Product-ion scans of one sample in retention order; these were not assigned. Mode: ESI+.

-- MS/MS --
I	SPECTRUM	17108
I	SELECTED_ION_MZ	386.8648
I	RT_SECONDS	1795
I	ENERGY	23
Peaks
* 54.670 = 853
* 78.165 = 837
* 111.816 = 931
* 201.091 = 954
* 208.971 = 863
* 250.632 = 909
* 289.956 = 1000

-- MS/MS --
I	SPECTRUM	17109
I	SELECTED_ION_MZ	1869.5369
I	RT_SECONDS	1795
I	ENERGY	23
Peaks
* 156.556 = 705
* 192.543 = 750
* 195.401 = 792
* 237.835 = 675
* 292.994 = 759
* 342.480 = 898
* 345.572 = 694
* 356.790 = 789
* 382.081 = 763
* 389.967 = 870
* 483.382 = 793
* 539.099 = 1000
* 797.688 = 848
* 1841.353 = 917

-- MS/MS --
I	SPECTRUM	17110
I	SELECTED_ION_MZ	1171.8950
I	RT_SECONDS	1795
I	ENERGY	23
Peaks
* 237.074 = 1000
* 321.696 = 805
* 375.296 = 822
* 480.881 = 826
* 486.055 = 864
* 876.791 = 872

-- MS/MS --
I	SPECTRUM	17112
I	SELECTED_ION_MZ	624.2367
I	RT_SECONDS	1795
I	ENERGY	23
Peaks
* 146.118 = 828
* 239.094 = 919
* 295.101 = 1000
* 295.701 = 814
* 324.290 = 837
* 404.353 = 737
* 585.387 = 739

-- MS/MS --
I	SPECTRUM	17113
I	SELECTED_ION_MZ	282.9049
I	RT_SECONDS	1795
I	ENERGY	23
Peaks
* 55.009 = 950
* 77.396 = 1000
* 92.322 = 875
* 149.361 = 969
* 172.265 = 873
* 187.684 = 851

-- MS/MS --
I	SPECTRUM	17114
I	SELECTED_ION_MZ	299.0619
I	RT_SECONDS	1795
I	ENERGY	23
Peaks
* 50.023 = 516
* 75.067 = 481
* 169.905 = 438
* 299.061 = 1000

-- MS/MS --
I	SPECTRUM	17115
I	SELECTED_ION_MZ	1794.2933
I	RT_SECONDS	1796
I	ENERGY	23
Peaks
* 230.085 = 778
* 233.102 = 826
* 342.980 = 842
* 524.893 = 811
* 553.813 = 822
* 609.259 = 876
* 731.361 = 1000
* 1445.288 = 849
* 1445.597 = 891

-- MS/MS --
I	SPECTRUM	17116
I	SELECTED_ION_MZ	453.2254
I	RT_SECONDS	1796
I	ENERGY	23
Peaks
* 104.004 = 234
* 138.926 = 229
* 140.032 = 208
* 227.189 = 229
* 264.331 = 244
* 352.357 = 229
* 453.225 = 1000

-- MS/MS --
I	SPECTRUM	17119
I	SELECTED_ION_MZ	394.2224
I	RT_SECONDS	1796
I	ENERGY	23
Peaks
* 53.453 = 822
* 57.012 = 988
* 77.471 = 866
* 80.137 = 895
* 117.694 = 889
* 214.022 = 1000

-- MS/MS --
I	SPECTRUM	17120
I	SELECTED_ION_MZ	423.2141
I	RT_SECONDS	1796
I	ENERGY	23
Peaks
* 176.937 = 76
* 204.796 = 65
* 209.178 = 63
* 209.867 = 67
* 226.940 = 70
* 233.749 = 72
* 298.964 = 74
* 423.214 = 1000

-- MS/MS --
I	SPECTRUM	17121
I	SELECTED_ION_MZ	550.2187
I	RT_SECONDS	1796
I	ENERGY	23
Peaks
* 162.795 = 1000
* 271.230 = 939
* 352.325 = 943
* 356.811 = 830
* 515.613 = 898

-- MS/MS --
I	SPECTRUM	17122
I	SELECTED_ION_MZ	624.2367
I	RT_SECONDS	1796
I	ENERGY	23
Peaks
* 86.935 = 897
* 88.978 = 960
* 136.075 = 781
* 154.931 = 1000
* 162.196 = 726
* 201.850 = 698
* 335.042 = 738
* 431.738 = 912
* 472.285 = 764

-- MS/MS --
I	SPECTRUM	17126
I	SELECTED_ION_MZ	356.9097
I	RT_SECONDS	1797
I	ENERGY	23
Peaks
* 73.916 = 678
* 142.959 = 605
* 226.184 = 794
* 278.725 = 707
* 287.006 = 1000
* 289.065 = 726
* 297.268 = 637

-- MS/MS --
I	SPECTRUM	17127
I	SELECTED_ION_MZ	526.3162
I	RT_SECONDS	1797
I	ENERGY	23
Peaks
* 163.119 = 1000
* 252.296 = 776
* 356.442 = 957
* 488.140 = 963

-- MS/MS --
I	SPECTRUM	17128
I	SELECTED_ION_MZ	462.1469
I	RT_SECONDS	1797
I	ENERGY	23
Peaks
* 90.983 = 789
* 116.117 = 902
* 136.080 = 931
* 207.964 = 796
* 236.861 = 1000
* 238.906 = 804
* 292.864 = 848
* 345.172 = 944
* 452.311 = 893

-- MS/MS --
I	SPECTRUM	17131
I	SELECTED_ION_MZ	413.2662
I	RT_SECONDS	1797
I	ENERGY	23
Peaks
* 53.311 = 121
* 59.293 = 115
* 59.486 = 126
* 64.250 = 133
* 75.532 = 149
* 84.277 = 134
* 88.266 = 126
* 90.551 = 119
* 91.634 = 161
* 110.805 = 128
* 125.172 = 142
* 165.614 = 123
* 224.381 = 113
* 248.899 = 126
* 413.266 = 1000

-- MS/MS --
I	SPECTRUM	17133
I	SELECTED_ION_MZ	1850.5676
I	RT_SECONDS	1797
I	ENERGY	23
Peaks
* 174.675 = 827
* 219.711 = 942
* 228.703 = 983
* 231.592 = 875
* 233.893 = 791
* 480.411 = 857
* 884.928 = 871
* 962.309 = 875
* 1168.359 = 1000
* 1684.140 = 943

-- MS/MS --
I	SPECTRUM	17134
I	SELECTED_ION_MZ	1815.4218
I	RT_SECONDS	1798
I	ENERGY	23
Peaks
* 166.799 = 590
* 202.066 = 1000
* 257.195 = 613
* 372.098 = 649
* 503.282 = 630
* 524.160 = 623
* 1465.693 = 648

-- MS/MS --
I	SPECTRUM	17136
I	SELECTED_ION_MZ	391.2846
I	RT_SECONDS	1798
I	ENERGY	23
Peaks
* 58.926 = 841
* 96.983 = 964
* 128.995 = 991
* 243.944 = 884
* 261.208 = 1000
* 313.085 = 862
* 354.852 = 949

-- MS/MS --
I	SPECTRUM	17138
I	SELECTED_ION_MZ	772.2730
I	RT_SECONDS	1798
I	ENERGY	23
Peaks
* 295.103 = 1000
* 414.998 = 898
* 727.403 = 789
* 727.501 = 937

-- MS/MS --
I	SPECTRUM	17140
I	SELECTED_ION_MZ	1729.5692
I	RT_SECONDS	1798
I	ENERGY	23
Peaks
* 202.089 = 1000
* 300.044 = 519
* 304.525 = 483
* 309.563 = 579
* 522.241 = 527
* 577.266 = 670
* 587.339 = 575
* 1309.887 = 556
* 1680.802 = 704

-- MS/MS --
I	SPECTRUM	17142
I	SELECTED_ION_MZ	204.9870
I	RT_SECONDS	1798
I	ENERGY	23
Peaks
* 84.074 = 101
* 88.978 = 242
* 114.103 = 121
* 125.104 = 98
* 140.031 = 91
* 204.987 = 1000

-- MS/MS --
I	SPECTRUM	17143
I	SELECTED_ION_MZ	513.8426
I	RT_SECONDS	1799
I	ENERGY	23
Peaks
* 76.246 = 933
* 90.373 = 930
* 148.475 = 756
* 150.714 = 971
* 183.537 = 1000
* 294.325 = 939
* 316.701 = 834
* 343.855 = 922

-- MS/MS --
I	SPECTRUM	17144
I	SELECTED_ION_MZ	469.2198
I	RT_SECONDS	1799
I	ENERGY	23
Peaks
* 251.822 = 198
* 287.263 = 217
* 355.021 = 201
* 469.216 = 1000

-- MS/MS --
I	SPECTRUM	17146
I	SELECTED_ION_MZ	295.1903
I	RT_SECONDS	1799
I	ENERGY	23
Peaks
* 90.062 = 698
* 122.002 = 735
* 122.031 = 744
* 155.032 = 752
* 164.921 = 1000
* 184.071 = 710
* 239.123 = 801
* 240.730 = 719

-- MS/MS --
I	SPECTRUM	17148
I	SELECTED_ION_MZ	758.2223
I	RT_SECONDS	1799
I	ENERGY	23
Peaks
* 80.948 = 61
* 149.045 = 99
* 167.056 = 110
* 221.085 = 127
* 225.043 = 87
* 239.095 = 133
* 281.051 = 284
* 295.104 = 50
* 299.062 = 1000
* 341.019 = 67
* 355.070 = 453
* 355.093 = 42
* 359.028 = 302
* 369.121 = 45
* 415.037 = 344
* 429.089 = 542
* 503.107 = 505
* 758.225 = 78

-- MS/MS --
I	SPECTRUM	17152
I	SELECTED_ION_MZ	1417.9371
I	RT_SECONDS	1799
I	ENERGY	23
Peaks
* 202.089 = 1000
* 220.844 = 599
* 304.779 = 703
* 757.292 = 646
* 957.342 = 647
* 1307.272 = 675
* 1349.367 = 719

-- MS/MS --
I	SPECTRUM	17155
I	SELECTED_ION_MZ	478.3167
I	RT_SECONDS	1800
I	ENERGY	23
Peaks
* 55.652 = 818
* 55.701 = 723
* 56.536 = 767
* 56.759 = 688
* 56.906 = 841
* 67.546 = 821
* 85.839 = 702
* 97.585 = 796
* 141.033 = 803
* 171.402 = 1000
* 227.842 = 792
* 322.619 = 911

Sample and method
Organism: Homo sapiens
MS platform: Thermo Orbitrap Exploris 240
Study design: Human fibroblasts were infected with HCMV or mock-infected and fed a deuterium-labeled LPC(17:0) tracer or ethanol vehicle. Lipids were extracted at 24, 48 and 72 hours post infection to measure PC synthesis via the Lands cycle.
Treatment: HCMV infection (TB40/E-GFP)
Time: 24 hours post infection
Strain: HFF-hTERT fibroblasts
Material: cultured fibroblast cells
Title: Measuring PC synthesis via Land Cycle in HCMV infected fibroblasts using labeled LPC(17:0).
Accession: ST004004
